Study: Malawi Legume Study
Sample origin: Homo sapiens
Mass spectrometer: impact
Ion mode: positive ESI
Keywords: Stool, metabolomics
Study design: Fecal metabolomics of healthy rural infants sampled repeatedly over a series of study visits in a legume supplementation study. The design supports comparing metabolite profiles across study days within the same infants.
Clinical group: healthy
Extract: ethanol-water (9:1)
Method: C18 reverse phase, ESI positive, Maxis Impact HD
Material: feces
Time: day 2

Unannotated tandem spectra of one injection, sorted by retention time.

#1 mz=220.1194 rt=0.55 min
84.085 5
86.101 5
90.058 39
98.025 6
103.082 5
116.036 14
124.079 5
130.075 5
132.102 9
138.058 5
142.089 9
158.062 12
175.086 9
176.043 6
184.096 7
185.099 10
189.038 6
201.128 5
202.061 6
202.112 32
216.968 6
220.121 100

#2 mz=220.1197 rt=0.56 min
77.043 3
85.071 3
87.060 3
87.088 7
88.040 3
90.061 25
98.027 3
100.046 3
102.062 3
116.039 6
132.105 11
134.945 3
140.069 5
142.091 7
150.022 3
173.126 8
174.026 3
175.088 5
176.087 5
202.107 19
204.064 4
220.120 100

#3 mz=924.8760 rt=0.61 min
97.036 9
126.059 13
138.059 11
144.068 25
183.963 10
186.077 21
204.089 100
273.113 12
304.098 19
366.136 10
416.074 9
469.395 10
481.471 10
542.239 11
543.059 9
620.341 12
622.025 9
766.053 10
772.584 11
789.989 14
825.646 11
922.008 26

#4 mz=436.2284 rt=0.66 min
88.040 8
126.059 10
127.045 12
138.064 12
144.071 11
179.029 13
186.076 39
186.927 8
187.143 7
202.868 7
204.046 9
204.090 100
233.156 38
234.159 10
314.086 9
331.217 9
338.097 8
347.089 7
364.123 9
368.123 9
380.932 8
392.180 7

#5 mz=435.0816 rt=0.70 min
126.059 16
138.058 18
143.004 37
144.067 21
161.016 18
179.022 14
186.076 29
189.007 43
195.021 15
204.090 40
207.017 47
231.021 20
233.037 26
233.153 39
249.026 34
261.029 29
267.036 38
279.040 49
281.053 14
303.039 24
321.051 100
322.052 36

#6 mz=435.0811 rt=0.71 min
161.015 46
170.998 14
179.025 12
187.081 12
189.007 29
203.032 10
204.089 17
207.021 30
215.027 11
225.032 41
233.038 38
233.149 37
249.030 48
251.045 21
261.031 11
267.046 24
275.046 10
279.040 27
303.044 32
320.996 9
321.050 100
339.045 10

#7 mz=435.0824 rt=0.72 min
126.058 15
143.003 16
144.065 12
161.016 23
179.027 12
186.075 13
189.010 20
191.023 14
207.019 28
215.026 10
221.036 13
225.029 9
231.021 15
233.035 16
233.151 23
249.032 39
261.031 12
267.043 28
275.054 12
279.038 24
303.038 32
321.048 100

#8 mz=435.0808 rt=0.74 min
98.979 11
126.061 13
143.005 21
161.015 35
171.000 24
189.007 11
204.091 53
207.021 83
215.021 17
224.975 12
225.029 12
231.017 16
233.037 43
249.031 57
251.051 17
261.029 11
267.034 24
279.037 49
303.045 12
321.051 100
322.063 16
381.981 12

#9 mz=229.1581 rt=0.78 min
83.027 5
83.089 6
86.101 14
93.039 5
95.087 4
116.077 16
135.079 4
142.992 4
151.079 5
176.019 6
179.059 8
181.954 7
182.998 4
183.022 5
183.152 5
186.990 8
189.042 7
193.144 7
204.960 10
207.910 6
213.114 7
229.156 100

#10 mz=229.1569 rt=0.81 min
86.102 28
116.075 81
129.109 8
136.935 10
142.959 9
155.002 9
155.134 8
164.945 9
172.088 7
175.075 9
177.020 7
181.076 8
181.951 18
181.978 11
183.022 10
186.965 13
204.966 15
208.016 8
211.994 8
215.074 7
219.022 8
229.157 100

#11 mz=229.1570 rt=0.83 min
86.104 12
116.075 25
128.947 5
135.005 6
139.076 4
142.976 4
151.029 6
153.100 5
161.023 7
165.000 5
177.107 5
179.023 12
181.952 7
186.062 8
186.958 18
188.037 8
193.123 7
202.011 6
204.970 10
205.096 6
215.023 5
229.156 100

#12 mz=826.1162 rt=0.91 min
160.065 6
188.073 37
203.059 14
204.074 7
205.100 43
220.957 7
287.952 6
336.037 7
354.939 7
366.154 9
393.973 15
395.985 6
437.030 6
439.013 7
444.925 7
477.999 13
575.960 9
595.063 6
606.120 11
622.029 100
623.027 6
638.504 7

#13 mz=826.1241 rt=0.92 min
188.072 26
205.096 37
225.927 4
270.929 5
282.073 4
292.161 5
345.074 5
349.969 5
368.116 5
405.978 5
441.494 4
444.801 5
456.092 4
470.937 6
558.031 4
621.962 11
622.028 100
623.033 10
624.031 11
638.754 4
656.613 4
697.149 4

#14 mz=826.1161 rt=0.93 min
146.062 6
188.071 24
189.023 4
189.079 6
205.104 41
206.103 6
253.115 6
306.923 5
391.942 5
393.973 8
433.777 5
450.297 5
455.999 5
475.975 5
492.055 5
535.304 5
540.014 12
558.022 5
621.928 5
622.032 100
623.026 11
624.254 7

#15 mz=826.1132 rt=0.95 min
132.085 6
146.067 10
188.074 41
203.044 5
205.097 20
207.103 5
243.951 5
368.127 5
393.968 6
477.999 7
496.072 5
511.386 5
558.011 8
575.532 5
577.496 5
588.867 5
621.984 16
622.029 100
623.028 11
643.986 5
747.027 5
779.152 5

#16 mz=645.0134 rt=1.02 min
218.132 31
273.003 25
307.031 30
313.194 27
319.019 31
341.993 57
343.937 31
359.261 24
387.047 25
415.394 26
432.048 23
442.023 27
463.510 27
472.294 26
480.015 45
506.276 35
516.823 41
521.986 36
535.324 24
604.064 25
623.033 30
645.016 100

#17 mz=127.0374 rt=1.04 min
84.965 100
100.079 5
102.975 22
113.024 7
120.982 6

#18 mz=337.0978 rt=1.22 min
90.056 50
103.063 65
136.013 70
143.002 48
174.008 52
175.071 80
190.122 46
225.018 46
229.099 46
230.094 59
251.944 63
273.978 74
281.974 91
282.075 52
283.002 83
286.939 52
313.202 100
318.072 48
328.144 65
333.249 59
334.948 48
335.074 67

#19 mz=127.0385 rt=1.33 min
84.965 100
85.968 5
102.974 13
109.031 6
112.969 5

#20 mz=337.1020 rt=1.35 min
99.993 3
147.046 2
156.012 3
177.016 3
180.028 3
196.944 2
201.080 3
211.064 3
217.129 4
231.971 3
237.028 2
245.922 3
254.014 4
260.106 3
261.099 2
281.039 4
297.144 3
297.916 3
326.911 3
331.221 3
335.237 4
337.104 100

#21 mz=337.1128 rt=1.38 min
126.054 44
146.065 28
172.096 38
180.894 46
189.062 31
232.935 40
248.170 28
262.032 41
264.933 28
274.889 25
278.928 46
281.151 53
289.107 32
294.896 28
308.029 25
308.983 26
319.036 25
325.877 50
327.058 35
331.216 100
335.172 43
335.222 31

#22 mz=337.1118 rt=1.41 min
139.077 62
162.059 53
177.002 49
229.916 72
233.255 38
237.730 57
243.019 40
243.141 53
257.036 38
261.127 51
313.051 36
324.959 38
329.212 36
331.137 100
331.224 89

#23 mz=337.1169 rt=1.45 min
121.109 97
123.060 74
158.019 82
165.060 100
205.025 82
210.045 97
220.966 53
223.059 74
224.021 76
239.139 94
260.999 47
291.962 62
313.207 56
313.893 59
320.181 91
331.221 94

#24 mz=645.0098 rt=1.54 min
105.036 48
114.958 40
144.069 72
201.042 38
272.971 36
305.021 48
323.947 38
344.812 50
394.858 43
403.480 71
434.078 48
446.670 38
473.466 36
474.402 43
543.958 41
553.826 50
557.492 60
563.032 50
570.822 38
599.605 41
602.003 48
645.012 100

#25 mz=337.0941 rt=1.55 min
123.010 62
176.070 71
219.019 73
220.034 100
227.024 100
230.035 53
239.094 53
261.113 71
277.058 62
282.029 88
293.908 65
310.057 53
313.205 59
314.071 50
314.212 82
314.936 82
315.236 56
316.952 47
331.212 59
335.099 56

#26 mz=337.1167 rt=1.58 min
130.067 100
132.069 18
164.083 22
190.878 23
220.929 28
221.043 16
232.030 16
236.024 21
240.043 41
259.972 21
266.900 14
280.961 24
289.042 27
293.896 14
296.900 14
301.045 15
313.212 80
317.050 36
320.103 18
325.042 49
329.204 22
335.163 14

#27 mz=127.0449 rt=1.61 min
84.050 16
84.966 29
86.961 8
102.974 11
110.066 7
117.062 12
127.043 100

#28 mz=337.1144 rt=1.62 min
78.876 45
122.880 33
130.071 100
131.070 48
145.074 43
161.019 42
166.037 24
183.000 22
186.976 37
200.013 35
246.972 22
272.961 25
274.054 31
285.074 26
292.099 28
295.172 19
301.115 31
301.948 23
315.977 28
325.906 24

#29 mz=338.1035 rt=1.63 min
99.994 23
115.092 27
130.047 27
130.068 29
136.077 53
161.099 25
174.061 29
181.082 27
261.039 36
282.030 57
284.022 42
286.930 29
288.928 26
295.197 38
296.931 26
298.051 25
309.958 32
313.204 25
314.040 44
316.991 23
331.222 100
336.158 35

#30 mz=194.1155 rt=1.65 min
105.034 14
135.024 27
135.047 100
136.049 18
143.974 15
170.981 24
176.002 18
176.981 16
178.012 15
181.004 14

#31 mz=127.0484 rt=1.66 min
84.965 100
97.995 9
99.089 11
120.985 20

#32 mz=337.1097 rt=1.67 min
131.071 6
132.089 5
145.071 7
161.016 7
175.087 8
176.069 7
206.079 7
231.094 6
239.023 9
252.306 8
253.034 6
255.912 8
258.861 6
288.958 7
309.972 8
320.109 6
326.016 7
331.216 17
335.067 5
335.152 6
335.198 7
337.106 100

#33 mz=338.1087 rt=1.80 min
113.990 69
118.979 100
179.039 71
207.962 66
219.031 74
242.947 74
273.032 46
286.007 60
293.073 57
295.216 97
320.950 77
323.041 63
331.202 51
336.158 86

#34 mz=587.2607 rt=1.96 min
85.037 11
126.058 23
169.070 15
185.987 11
186.078 42
187.080 9
204.088 100
211.151 8
217.119 11
231.102 12
314.169 14
344.188 9
366.136 24
367.140 10
422.124 12
459.246 36
460.265 11
501.070 9
512.195 18
544.197 10
569.241 9
570.704 8

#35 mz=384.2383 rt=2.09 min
86.101 100
87.105 22
102.057 10
116.074 8
156.060 8
157.137 46
173.101 22
185.131 36
188.074 12
201.130 10
228.053 9
244.169 17
287.157 9
287.936 10
330.711 11
340.078 9
341.220 9
343.223 10
345.079 10
372.956 10
381.174 10
384.241 24

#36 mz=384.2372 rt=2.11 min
75.070 11
86.100 100
87.104 23
157.136 37
185.134 43
201.087 17
215.147 20
227.108 11
244.167 49
254.998 12
305.172 10
313.197 14
314.170 12
331.217 21
341.119 11
341.221 47
342.222 17
345.936 11
360.688 13
363.250 10
376.153 12
381.859 11

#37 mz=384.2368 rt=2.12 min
86.101 100
87.108 12
116.070 8
130.087 9
143.123 12
156.077 9
157.138 29
173.087 11
178.141 8
185.101 8
185.130 30
235.012 8
244.167 15
314.173 14
323.198 12
331.219 10
338.206 8
341.215 45
345.033 8
376.184 16
381.800 8
384.240 58

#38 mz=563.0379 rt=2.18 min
126.060 7
147.072 7
156.016 7
195.116 7
199.964 10
263.058 7
293.014 100
294.016 14
295.010 6
327.125 6
328.987 9
344.999 10
363.015 7
369.051 9
429.129 8
439.181 7
506.246 10
508.920 13
520.377 7
544.938 7
556.168 7
561.294 7

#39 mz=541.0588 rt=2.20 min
108.052 4
126.003 6
156.014 44
157.018 8
171.120 4
270.795 5
271.033 100
271.072 4
271.113 5
272.033 28
273.030 7
273.057 5
308.024 5
363.007 5
422.071 7
462.964 5
482.181 5
496.848 6
511.078 4
537.486 5

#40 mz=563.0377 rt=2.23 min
208.039 7
271.034 11
274.097 7
293.016 100
294.027 6
295.010 12
297.049 7
301.162 8
346.969 7
356.067 5
370.422 5
372.661 7
382.149 6
389.104 6
415.190 8
431.703 7
441.159 6
458.685 7
475.984 6
489.017 6
559.008 6
561.265 9

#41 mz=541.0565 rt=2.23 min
75.048 9
97.092 9
138.056 13
156.014 32
179.044 9
255.094 9
271.032 100
272.032 38
289.908 8
341.201 8
343.000 9
367.141 9
377.142 9
389.869 8
401.016 8
409.320 12
446.654 8
449.031 8
460.018 9
468.089 8
473.523 8
523.492 9

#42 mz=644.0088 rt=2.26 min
75.044 9
144.071 8
156.017 8
185.093 8
249.136 9
334.051 10
371.312 9
379.704 10
385.127 9
389.030 8
392.710 9
428.085 8
433.095 9
435.982 9
447.031 8
505.907 9
524.648 8
602.016 10
602.687 11
640.788 8
641.488 10
644.009 100

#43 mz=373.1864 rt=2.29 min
105.032 10
120.011 8
130.073 7
132.087 7
156.079 12
172.088 10
184.062 18
185.111 10
198.067 8
239.099 11
240.125 8
243.091 9
245.943 10
256.130 100
257.133 16
287.017 8
295.196 7
319.000 8
334.858 7
349.002 13
359.137 7
373.185 18

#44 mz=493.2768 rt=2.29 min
119.064 27
147.046 100
155.121 33
156.084 24
204.112 29
215.990 38
235.157 26
237.137 25
251.066 34
253.002 28
265.091 36
274.104 23
275.179 29
288.047 24
325.111 26
329.947 26
365.151 31
422.204 38
422.907 25
439.481 30
454.223 25
465.256 27

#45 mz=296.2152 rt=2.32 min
110.077 5
116.075 4
140.146 4
143.971 4
147.046 4
158.124 9
163.113 5
172.961 3
173.135 4
177.054 5
187.106 4
241.089 5
250.946 3
253.059 3
254.049 5
255.096 6
265.218 10
273.015 6
276.059 5
279.230 4
296.215 100

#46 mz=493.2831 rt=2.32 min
117.036 9
118.072 7
119.048 6
163.052 6
169.131 9
204.101 6
232.877 7
251.068 6
252.080 11
256.107 9
256.892 6
263.073 15
265.080 15
266.090 6
291.072 13
375.236 9
398.729 6
423.114 6
469.885 7
476.256 8
477.254 8
493.281 100

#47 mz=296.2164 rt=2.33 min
85.028 6
86.105 4
89.083 6
92.992 4
98.978 5
125.101 6
135.079 4
140.927 7
158.002 5
158.119 10
168.932 4
169.003 4
177.126 4
182.157 5
186.097 5
214.887 6
252.950 5
263.184 7
264.934 4
287.053 5
294.215 4
296.216 100

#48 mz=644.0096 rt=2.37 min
158.093 7
177.054 7
205.067 9
219.142 6
275.163 6
348.186 8
364.163 6
371.917 9
400.921 7
401.868 6
416.969 8
461.828 9
483.219 11
492.947 7
495.492 9
508.012 8
554.374 9
559.597 8
559.798 7
566.597 9
602.054 10
644.011 100

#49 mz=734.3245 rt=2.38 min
126.059 23
130.049 7
138.059 64
168.068 29
186.078 23
204.089 69
231.108 8
244.133 100
245.133 13
249.126 8
343.203 7
366.140 38
367.142 11
499.242 24
499.754 19
512.188 7
513.190 6
580.263 18
580.774 7
581.271 8
591.315 42
592.311 16

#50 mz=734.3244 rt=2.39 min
75.050 8
126.059 16
138.058 51
139.060 9
144.066 7
147.077 14
168.067 27
186.076 10
204.089 65
244.131 100
245.136 9
366.139 62
367.145 11
499.238 27
499.747 13
512.196 22
580.266 31
580.763 19
591.314 55
592.323 20
653.304 12
653.785 7

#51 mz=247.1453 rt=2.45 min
91.059 22
98.100 19
112.115 47
118.046 11
119.054 58
120.057 23
121.032 12
129.141 46
145.034 15
146.039 31
155.121 90
156.127 18
202.080 14
203.227 16
205.100 10
210.104 51
212.178 11
225.096 11
229.202 67
230.207 14
239.115 18
247.147 100

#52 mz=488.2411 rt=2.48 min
84.052 13
112.117 13
119.053 29
120.058 28
129.143 16
145.029 16
151.043 13
155.104 15
155.122 48
185.112 13
214.191 21
215.147 14
223.070 15
229.206 26
237.093 12
240.129 13
251.071 56
253.087 19
265.085 100
322.143 19
335.049 14
406.031 13

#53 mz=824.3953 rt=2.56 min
122.898 15
126.062 32
138.057 49
139.059 22
144.069 21
168.069 60
181.100 14
204.089 67
278.179 13
366.089 17
366.138 100
367.140 32
426.237 14
512.194 35
514.212 16
545.293 66
546.297 21
670.336 29
751.377 16
751.867 18
771.474 32
772.461 28

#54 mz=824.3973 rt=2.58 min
75.050 8
138.059 37
168.069 36
181.102 14
186.076 14
199.073 9
199.114 17
204.088 59
312.193 10
366.139 100
367.144 11
512.201 28
513.193 15
538.351 8
545.291 54
546.302 9
670.341 16
670.850 8
751.871 10
771.466 20
772.459 10
773.467 8

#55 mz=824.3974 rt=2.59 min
126.060 10
138.058 67
144.072 14
168.068 49
169.069 20
177.093 11
186.079 38
204.091 46
262.297 11
366.139 100
367.144 20
482.048 11
512.196 40
513.164 12
545.294 33
546.295 21
645.211 10
670.328 15
670.830 14
751.355 20
771.460 17
772.485 11

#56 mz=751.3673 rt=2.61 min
126.062 5
138.059 54
144.068 14
168.069 37
181.099 5
186.077 26
199.109 7
204.090 50
205.088 5
294.182 9
312.192 9
366.141 100
367.140 18
368.145 6
427.211 5
527.278 9
545.291 22
546.295 9
670.340 8
670.849 5
671.348 5
751.369 8

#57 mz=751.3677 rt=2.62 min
126.059 6
138.059 35
139.061 5
168.069 40
171.113 9
181.097 5
186.077 22
199.107 6
204.088 73
205.093 9
294.181 9
366.140 100
367.144 17
439.400 5
521.983 5
527.283 5
545.296 25
546.305 7
589.308 17
670.340 8
670.841 6
731.254 5

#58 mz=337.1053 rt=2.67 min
88.049 9
124.959 6
149.077 5
157.989 8
160.993 7
171.091 5
174.960 5
187.056 9
205.043 5
220.958 11
228.071 7
228.948 9
239.248 6
240.093 6
282.040 6
289.111 6
302.930 5
308.134 7
310.845 8
331.220 8
335.144 8
337.108 100

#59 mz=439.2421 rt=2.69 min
119.052 16
129.142 4
147.047 100
148.052 9
155.120 5
203.122 7
204.104 66
205.107 11
218.119 6
221.133 8
274.192 7
275.179 22
276.181 5
292.203 76
293.205 13
294.216 4
439.242 44

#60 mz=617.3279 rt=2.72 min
206.975 23
212.919 30
243.943 44
244.931 23
245.936 97
246.921 24
247.933 50
265.944 22
269.935 23
285.955 22
287.951 34
289.944 50
331.951 23
351.955 27
393.970 33
413.971 25
455.986 22
475.990 33
477.986 75
540.008 100
558.017 54
617.325 32

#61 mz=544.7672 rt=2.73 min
115.043 5
133.077 5
191.105 6
205.065 5
229.158 6
240.852 5
313.053 5
323.156 5
325.954 6
408.403 6
429.054 5
449.197 7
453.808 5
470.328 5
484.062 9
502.161 6
507.222 5
535.314 9
535.765 100
536.263 65
536.763 11
543.254 7

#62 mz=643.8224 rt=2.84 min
138.057 100
144.069 40
168.067 35
282.024 36
330.201 74
366.142 30
389.834 34
391.233 41
407.048 27
414.738 36
422.423 28
445.404 32
469.193 31
487.114 42
514.706 27
536.258 28
556.359 30
563.128 41
572.702 30
586.204 32
610.711 27
614.177 29

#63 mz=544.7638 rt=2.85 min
115.038 7
135.069 9
137.066 8
140.069 8
167.073 7
215.144 11
221.112 9
281.969 8
309.982 8
324.896 10
370.106 8
388.464 8
417.452 8
426.023 9
508.562 10
531.201 8
535.255 8
535.758 100
536.262 53
536.767 12
537.174 8
542.756 12
